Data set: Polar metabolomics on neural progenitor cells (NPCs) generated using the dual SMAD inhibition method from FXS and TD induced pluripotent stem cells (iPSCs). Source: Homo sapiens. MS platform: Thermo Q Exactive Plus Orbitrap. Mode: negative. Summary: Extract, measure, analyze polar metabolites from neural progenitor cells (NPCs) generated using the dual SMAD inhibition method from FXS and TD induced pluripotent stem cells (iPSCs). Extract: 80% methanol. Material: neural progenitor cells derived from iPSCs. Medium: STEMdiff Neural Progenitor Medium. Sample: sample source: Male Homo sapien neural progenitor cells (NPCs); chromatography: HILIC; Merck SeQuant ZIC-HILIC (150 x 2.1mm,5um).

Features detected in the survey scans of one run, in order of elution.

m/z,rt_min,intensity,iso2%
298.070,9.13,1.3e5,-
280.104,9.14,5.7e5,-
606.034,9.14,3.2e5,-
85.028,9.16,4.7e5,-
398.956,9.16,8.8e5,-
258.038,9.16,7.6e5,-
380.945,9.16,1.8e5,-
357.000,9.16,1.5e5,-
344.039,9.16,1.3e5,-
613.140,9.18,1.2e6,6
246.968,9.18,7.7e5,-
324.946,9.18,3.4e5,-
207.014,9.18,2.5e5,-
460.087,9.18,1.9e5,-
228.957,9.18,1.7e5,-
141.029,9.18,1.5e5,-
450.102,9.18,1.5e5,-
369.004,9.18,1.4e5,-
628.058,9.18,8.4e5,5
209.030,9.20,1.3e6,-
165.040,9.20,3.9e5,-
476.075,9.20,3.4e5,-
401.058,9.21,1.6e5,-
294.994,9.21,1.3e5,-
372.971,9.23,2.6e5,-
390.982,9.23,2.3e5,-
315.013,9.23,1.4e5,-
111.008,9.25,7.6e5,-
229.083,9.25,4.6e5,-
172.957,9.25,3.1e5,-
100.984,9.25,2.8e5,-
143.035,9.25,1.9e5,-
123.030,9.25,1.8e5,-
170.046,9.25,1.5e5,-
182.046,9.25,1.5e5,-
153.066,9.25,1.4e5,-
141.066,9.25,1.3e5,-
126.018,9.25,1.3e5,-
328.059,9.25,1.3e5,-
99.007,9.27,5.8e5,-
171.040,9.27,2.6e5,-
233.078,9.27,2.6e5,-
115.014,9.27,2.4e5,-
166.995,9.27,2.4e5,-
203.067,9.27,2.2e5,-
76.987,9.27,1.3e5,-
344.976,9.28,1.5e5,-
308.016,9.30,2.7e5,-
347.040,9.30,2.5e5,-
83.012,9.30,2.2e5,-
90.970,9.30,2.2e5,-
161.993,9.30,1.9e5,-
275.125,9.30,2.2e5,-
323.078,9.30,2.2e5,-
466.015,9.30,1.6e5,-
303.013,9.32,8.7e5,-
444.033,9.32,3.9e5,-
217.989,9.32,3.7e5,-
340.998,9.32,3.6e5,-
260.089,9.32,1.7e5,-
391.033,9.33,1.5e5,-
467.091,9.35,6.3e5,-
167.996,9.35,6.0e5,-
297.956,9.35,4.3e5,-
400.990,9.35,4.3e5,-
126.030,9.35,2.0e5,-
145.007,9.35,1.8e5,-
420.964,9.35,1.5e5,-
259.971,9.35,6.1e5,-
530.173,9.35,2.0e5,-
421.039,9.35,1.5e5,-
409.043,9.35,1.3e5,-
76.969,9.37,9.5e5,-
357.948,9.37,4.7e5,-
377.922,9.37,2.6e5,-
288.997,9.37,2.4e5,-
284.948,9.37,2.0e5,-
199.073,9.37,1.7e5,-
231.027,9.37,1.3e5,-
261.029,9.37,7.7e5,-
455.925,9.37,1.5e5,-
326.989,9.39,5.7e5,-
219.978,9.39,5.3e5,-
214.073,9.39,4.7e5,-
191.057,9.39,4.6e5,-
207.014,9.39,3.1e5,-
325.184,9.39,3.0e5,-
335.966,9.39,2.9e5,-
203.093,9.39,2.9e5,-
204.088,9.39,2.8e5,-
211.073,9.39,2.7e5,-
311.169,9.39,2.2e5,-
307.007,9.39,2.1e5,-
489.994,9.39,2.0e5,-
500.931,9.39,2.0e5,-
220.084,9.39,1.9e5,-
172.051,9.39,1.9e5,-
455.912,9.39,1.9e5,-
423.162,9.39,1.9e5,-
212.075,9.39,1.8e5,-
155.045,9.39,1.6e5,-
206.068,9.39,1.3e5,-
574.962,9.40,1.8e5,-
194.935,9.42,4.4e5,-
176.926,9.42,3.3e5,-
159.030,9.42,3.2e5,-
170.996,9.42,2.0e5,-
672.939,9.42,1.9e5,-
187.097,9.42,1.4e5,-
531.920,9.44,3.3e5,-
433.943,9.44,3.3e5,-
555.865,9.44,3.1e5,-
265.148,9.44,2.8e5,-
402.995,9.44,2.4e5,-
122.032,9.44,2.3e5,-
479.870,9.44,1.6e5,-
409.146,9.44,1.3e5,-
629.897,9.44,1.3e5,-
404.054,9.44,1.3e5,-
279.164,9.44,1.3e5,-
457.889,9.44,9.6e5,3
280.036,9.44,1.7e5,-
80.962,9.46,8.2e5,-
176.927,9.46,7.6e5,-
136.948,9.46,3.3e5,-
177.010,9.46,1.7e5,-
176.860,9.46,1.6e5,-
415.846,9.49,9.7e5,-
610.800,9.49,8.4e5,-
96.506,9.49,2.3e5,-
97.434,9.49,2.1e5,-
103.002,9.49,1.9e5,-
300.909,9.49,1.7e5,-
176.921,9.49,1.4e5,-
390.901,9.49,1.1e6,-
298.858,9.49,2.5e5,-
586.855,9.49,1.7e5,-
488.878,9.51,4.1e5,-
397.890,9.51,3.8e5,-
294.928,9.51,3.1e5,-
177.939,9.51,3.1e5,-
732.724,9.51,2.6e5,-
364.065,9.51,1.6e5,-
101.034,9.51,1.5e5,-
308.058,9.51,1.5e5,-
196.276,9.51,1.4e5,-
322.045,9.51,1.4e5,-
193.629,9.51,1.3e5,-
475.990,9.51,1.3e5,-
416.842,9.52,4.0e5,-
316.869,9.54,6.8e5,-
634.746,9.54,4.2e5,-
416.851,9.54,4.1e5,-
552.959,9.54,2.2e5,-
85.028,9.54,1.8e5,-
78.951,9.54,1.7e5,-
260.026,9.54,1.6e5,-
496.864,9.54,1.6e5,-
76.987,9.54,1.6e5,-
618.786,9.54,1.8e5,-
198.917,9.56,3.0e5,-
554.779,9.56,2.8e5,-
335.879,9.56,1.7e5,-
194.056,9.56,1.5e5,-
192.077,9.56,1.3e5,-
478.922,9.56,1.9e5,-
436.828,9.58,7.2e5,-
357.000,9.58,6.7e5,-
178.073,9.58,1.6e5,-
133.032,9.58,1.3e5,-
652.757,9.59,2.7e5,-
210.007,9.61,1.0e6,-
72.992,9.61,6.3e5,-
230.991,9.61,5.9e5,-
143.070,9.61,2.3e5,-
171.102,9.61,2.2e5,-
330.880,9.61,1.8e5,-
182.963,9.61,1.6e5,-
266.088,9.61,2.2e5,-
71.012,9.63,1.2e6,-
412.883,9.63,9.9e5,-
412.870,9.63,6.0e5,-
510.861,9.63,1.6e5,-
122.032,9.63,1.6e5,-
480.982,9.63,1.0e6,4
237.980,9.65,1.2e6,-
276.025,9.65,6.0e5,-
78.960,9.65,2.5e5,-
132.271,9.65,1.9e5,-
133.762,9.65,1.8e5,-
534.805,9.66,4.7e5,-
474.813,9.66,1.8e5,-
317.058,9.68,7.8e5,3
266.968,9.68,5.5e5,-
319.037,9.68,4.9e5,-
133.023,9.68,3.1e5,-
632.782,9.68,1.6e5,-
349.022,9.68,1.6e5,-
147.067,9.70,9.9e5,-
165.018,9.70,2.1e5,-
